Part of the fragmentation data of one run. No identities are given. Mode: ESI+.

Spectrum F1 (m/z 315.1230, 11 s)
mass	intensity
229.0020	5
163.0265	6
161.0285	35
159.0517	6
151.0465	5
150.0639	12
149.0598	100
133.0343	5
106.0369	7
105.0336	60
84.9601	9

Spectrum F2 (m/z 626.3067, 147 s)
mass	intensity
624.0347	28
623.0305	100
622.0256	4
541.0107	12
540.0034	5
478.9905	5
384.2729	5

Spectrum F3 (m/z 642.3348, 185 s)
mass	intensity
640.2943	5
629.3281	6
528.2763	10
302.1530	20
301.1504	100
285.1265	9
284.1233	55
256.1293	14
241.1301	5
204.0975	9
187.0701	5
156.0829	4
155.0810	46
147.0757	4
129.0655	8
127.0860	7
102.0547	4
70.0665	8

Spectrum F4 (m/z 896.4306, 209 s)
mass	intensity
885.4514	17
884.4519	25
847.9415	24
810.3375	44
809.3459	100
770.4047	17
712.3663	24
711.3649	71
657.3157	16
625.3195	16
496.2772	26
413.1445	26
397.2084	55
369.2144	24
315.1642	27
314.0748	41
296.0645	23
284.1234	93
229.1165	20
216.0986	31
198.0870	76
86.0959	16

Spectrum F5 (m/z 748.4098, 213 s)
mass	intensity
690.3610	6
657.3215	12
634.3229	5
633.8202	10
528.2755	6
514.3066	5
513.3036	20
497.2784	5
496.2748	16
492.2610	7
468.2815	6
398.2103	8
397.2090	42
383.1916	6
370.2169	5
369.2132	22
285.1280	17
284.1239	100
256.1286	17
185.1647	7
155.0812	26
86.0971	10

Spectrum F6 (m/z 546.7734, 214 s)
mass	intensity
529.2628	6
446.2240	4
318.1805	7
240.1331	6
211.1429	9
205.0962	21
189.0756	13
188.0706	100
183.1491	18
159.0909	20
146.0600	23
129.1021	21
104.0528	7
84.0810	7
70.0661	8

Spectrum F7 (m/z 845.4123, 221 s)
mass	intensity
845.4083	48
814.3481	5
743.8677	4
743.3642	8
546.2738	5
484.2378	6
416.2360	17
415.2327	60
355.1957	4
318.1815	17
284.1251	4
268.1646	11
212.1465	8
211.1436	62
205.0972	14
188.0696	21
184.1515	9
183.1489	100
159.0908	6
129.1020	5
86.0966	6
70.0661	8

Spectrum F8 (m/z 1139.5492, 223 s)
mass	intensity
823.3309	27
822.3250	57
804.3141	27
735.2971	39
705.3773	39
637.3182	32
606.2531	39
508.2756	37
493.1689	100
478.2512	43
465.1746	40
395.1922	43
394.1007	56
377.2029	22
367.1966	23
329.1814	22
296.1228	37
290.1718	25
274.0922	25
265.0572	27
228.1341	27
204.0863	27

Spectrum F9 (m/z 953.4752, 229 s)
mass	intensity
923.4328	47
922.4280	83
895.4754	34
884.4445	42
825.4561	31
824.4503	55
807.4229	29
694.3419	33
496.2757	44
428.2521	29
427.1586	43
397.2078	59
369.2147	32
329.1819	38
311.1716	61
298.1417	51
284.1240	100
274.0922	79
204.0862	33
183.1124	29
126.0547	31
86.0976	37

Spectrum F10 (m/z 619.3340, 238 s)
mass	intensity
558.0171	32
541.0118	9
540.0061	100
477.9890	35
475.9955	24
457.9839	5
455.9874	19
415.9733	11
413.9772	13
393.9699	22
353.9564	5
351.9608	9
333.9518	4
331.9524	13
291.9377	4
289.9417	6
287.9460	4
219.1491	6
125.9913	5
120.0798	6

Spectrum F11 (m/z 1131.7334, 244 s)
mass	intensity
861.1210	40
860.4560	54
860.1193	35
798.4360	37
797.9350	34
708.0525	34
707.7177	38
702.0461	34
500.2332	34
369.1759	39
324.1542	35
316.1672	43
274.0938	94
227.1011	34
204.0864	59
203.0846	100
199.1072	74
198.0884	42
189.1238	36
181.0957	35
171.1124	43
86.0970	69

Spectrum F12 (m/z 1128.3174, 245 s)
mass	intensity
860.7905	26
860.4523	25
798.4310	23
500.2343	25
437.2389	23
345.1409	24
316.1680	32
311.1699	24
292.1028	43
275.0951	22
274.0931	100
204.0871	53
203.0827	50
199.1081	36
189.1233	25
186.0757	33
181.0957	23
175.0898	27
171.1118	42
171.0754	25
126.0549	28
86.0969	50

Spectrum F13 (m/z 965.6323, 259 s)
mass	intensity
798.4310	42
708.3788	57
708.0514	43
702.3766	43
702.0460	41
437.2395	44
369.1758	43
324.1551	60
316.1682	42
274.0938	95
243.1329	42
227.1014	50
216.0984	41
215.1382	43
204.0866	41
203.0846	100
199.1074	91
189.1230	74
181.0967	49
171.1120	59
171.0757	45
86.0969	92

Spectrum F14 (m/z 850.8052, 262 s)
mass	intensity
329.1798	52
326.1720	56
324.1550	75
311.1707	43
274.0941	54
268.1288	36
243.1335	39
228.1338	42
227.1030	66
203.0845	100
199.1067	95
198.0876	47
189.1226	56
187.1448	41
181.0974	45
175.0884	39
171.1125	77
171.0759	55
129.1022	36
102.0543	35
86.0967	94
70.0662	37

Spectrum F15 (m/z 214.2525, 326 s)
mass	intensity
214.2528	100
194.0121	5
187.1191	5
178.9994	5
167.9937	40
165.9778	12
136.0229	5
135.0111	5
124.0217	5

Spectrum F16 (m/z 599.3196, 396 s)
mass	intensity
475.2159	4
341.2963	5
340.2927	25
339.2880	100
335.0698	5
265.2535	5
261.0341	4
155.0086	16
137.0570	7
123.0417	5
121.1018	4

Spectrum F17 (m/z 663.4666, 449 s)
mass	intensity
663.4653	100
661.3414	2
351.2195	1
337.1053	3
323.1430	1
283.1165	1
281.1339	1
269.1407	1
267.1153	1
237.1085	1
223.0900	1
209.0751	1
184.0730	9
181.0822	3
175.0276	2
169.0879	1
165.0518	2
163.0709	2
137.0557	2
123.0396	1

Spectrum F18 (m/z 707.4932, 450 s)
mass	intensity
707.4916	100
395.2004	3
385.1961	2
379.2468	3
365.1365	4
351.2205	3
295.1552	3
255.1234	4
237.1089	6
235.1297	3
209.0779	4
197.0789	7
185.0749	6
184.0729	59
139.0721	2
139.0071	3
137.0570	5
123.0774	5
123.0440	6

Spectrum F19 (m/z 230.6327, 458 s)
mass	intensity
219.0906	100
202.0829	7
201.0789	62
183.0696	50
149.0109	17
131.0002	21
112.9885	11
98.9746	17
71.9526	8

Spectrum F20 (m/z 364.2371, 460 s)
mass	intensity
293.1263	17
275.1149	25
257.1048	6
255.1119	9
238.1031	8
237.1013	100
220.0920	6
219.0895	50
202.1534	5
202.0844	4
201.1475	26
201.0793	33
183.0692	31
145.1209	4
131.0006	5
127.1105	11
112.9914	8
98.9753	7
89.0598	6

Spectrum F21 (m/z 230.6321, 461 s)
mass	intensity
219.0913	100
201.0799	87
183.0688	56
148.0846	12
112.9912	23

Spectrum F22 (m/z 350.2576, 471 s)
mass	intensity
332.2194	22
331.2148	100
314.2092	7
313.2748	11
313.2046	42
296.1945	5
295.1935	28
231.1409	6
223.0486	31
167.0218	18
149.0121	32
131.0019	46
112.0284	21
95.0855	11
85.1027	9

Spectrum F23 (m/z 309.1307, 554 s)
mass	intensity
309.1270	50
307.1881	28
251.1245	24
221.1193	26
181.0831	29
175.1117	24
161.1303	28
123.0801	100
123.0405	38
109.0623	36

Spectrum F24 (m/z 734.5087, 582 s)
mass	intensity
328.2560	23
327.2529	100
184.0726	7
127.1115	22

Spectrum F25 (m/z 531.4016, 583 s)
mass	intensity
493.3504	5
328.2559	19
327.2523	100
127.1113	45
109.1011	8

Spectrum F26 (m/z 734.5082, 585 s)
mass	intensity
493.3494	5
328.2556	19
327.2523	100
267.1201	11
265.1404	9
265.1047	6
263.1240	4
184.0727	34
127.1114	21

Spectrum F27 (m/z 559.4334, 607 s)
mass	intensity
356.2874	24
355.2840	100
328.2562	11
327.2523	51
155.1426	20
127.1111	37
109.1011	4

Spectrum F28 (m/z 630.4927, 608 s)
mass	intensity
136.0224	6
133.1052	11
132.1017	100
123.0434	5
86.0967	37

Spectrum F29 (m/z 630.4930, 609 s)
mass	intensity
628.5353	6
369.1856	7
329.1556	9
327.1759	6
295.1476	7
255.1192	8
251.1265	5
237.1119	7
235.1340	6
209.0770	8
197.0769	12
195.1007	6
181.0848	9
179.1060	6
179.0676	6
137.0565	9
133.1037	8
132.1014	100
123.0804	7
123.0409	11
95.0865	6
86.0965	46

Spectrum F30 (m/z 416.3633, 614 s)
mass	intensity
416.3634	20
255.1197	7
209.0769	5
205.1217	5
191.1060	23
177.0908	14
152.0797	19
151.0751	100
150.0676	18
123.0797	8
123.0422	4
122.0717	4
119.0849	4
109.0994	5
97.0648	5

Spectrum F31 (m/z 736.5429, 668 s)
mass	intensity
607.3865	5
387.1967	5
325.1602	5
295.1555	5
283.1172	5
271.1134	5
267.1253	5
255.1214	13
253.1047	5
237.1100	10
223.0921	6
221.1151	4
211.0958	5
209.0759	7
197.0779	9
195.1001	7
193.0801	5
181.0833	14
165.0886	5
137.0570	14
123.0411	20
74.0972	100

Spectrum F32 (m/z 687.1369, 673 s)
mass	intensity
687.1353	100
685.4361	91
621.4203	4
447.2943	5
438.2867	4
409.2662	4
389.2514	4
329.1564	4
255.1208	6
237.1095	5
223.0939	4
209.0769	6
197.0791	6
195.0987	6
181.0831	6
137.0569	7
123.0415	9

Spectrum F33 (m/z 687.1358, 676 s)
mass	intensity
687.1348	100
685.4367	66
685.3364	5
389.2554	4
385.1825	4
341.1564	4
329.1573	8
325.1642	4
311.1450	5
295.1498	5
283.1131	4
255.1183	8
211.0941	5
209.0804	5
197.0789	5
195.0977	8
193.0816	4
183.0611	4
181.0835	9
179.0679	5
137.0572	9
123.0413	12

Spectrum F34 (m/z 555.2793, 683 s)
mass	intensity
553.2860	20
309.1669	20
295.1503	33
279.1227	19
255.1215	37
251.1227	36
237.1100	48
223.0951	42
221.1160	26
209.0764	49
197.0791	31
195.0984	34
193.0845	34
183.0648	23
181.0830	85
179.1061	31
179.0673	20
165.0874	19
163.0719	28
137.0566	49
123.0410	100
121.0643	21

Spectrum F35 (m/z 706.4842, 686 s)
mass	intensity
706.4819	100
679.4604	4
554.3749	3
525.3483	3
505.3361	5
467.8102	3
467.3040	5
447.2955	4
438.2867	5
409.2653	4
389.2498	4
329.1567	4
255.1188	5
251.1256	4
237.1086	3
223.0938	3
211.0957	3
197.0775	4
195.1001	4
181.0829	5
137.0566	4
123.0413	7

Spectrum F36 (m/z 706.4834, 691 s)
mass	intensity
706.4818	100
679.4566	3
621.4119	3
505.3311	3
438.2850	3
409.2643	3
387.1948	3
380.2478	3
341.1558	4
329.1586	4
325.1653	3
255.1222	5
253.1043	3
237.1103	3
223.0912	3
211.0949	3
209.0791	5
197.0786	7
195.0980	3
181.0837	6
137.0571	7
123.0404	11

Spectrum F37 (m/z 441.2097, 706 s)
mass	intensity
439.2252	33
311.1482	23
309.1699	15
255.1174	28
253.1031	16
251.1228	25
237.1451	24
237.1094	31
235.1271	16
223.0951	22
209.0773	31
195.0975	27
193.0853	19
183.0624	16
181.0833	42
179.1021	21
179.0665	22
165.0515	14
139.0743	15
137.0581	24
123.0417	100
121.0618	29

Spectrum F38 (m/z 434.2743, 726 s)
mass	intensity
366.1080	11
365.1059	100
267.0445	5
184.8881	7
177.0110	4
74.0973	11

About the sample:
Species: Homo sapiens
Mass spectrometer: maXis
Preparation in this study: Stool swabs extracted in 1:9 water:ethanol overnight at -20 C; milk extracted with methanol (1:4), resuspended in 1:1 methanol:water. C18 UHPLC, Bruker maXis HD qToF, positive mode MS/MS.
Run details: method: C18 RP-UHPLC, positive mode, Bruker maXis; clinical group: preterm infant; material: milk feed
Project: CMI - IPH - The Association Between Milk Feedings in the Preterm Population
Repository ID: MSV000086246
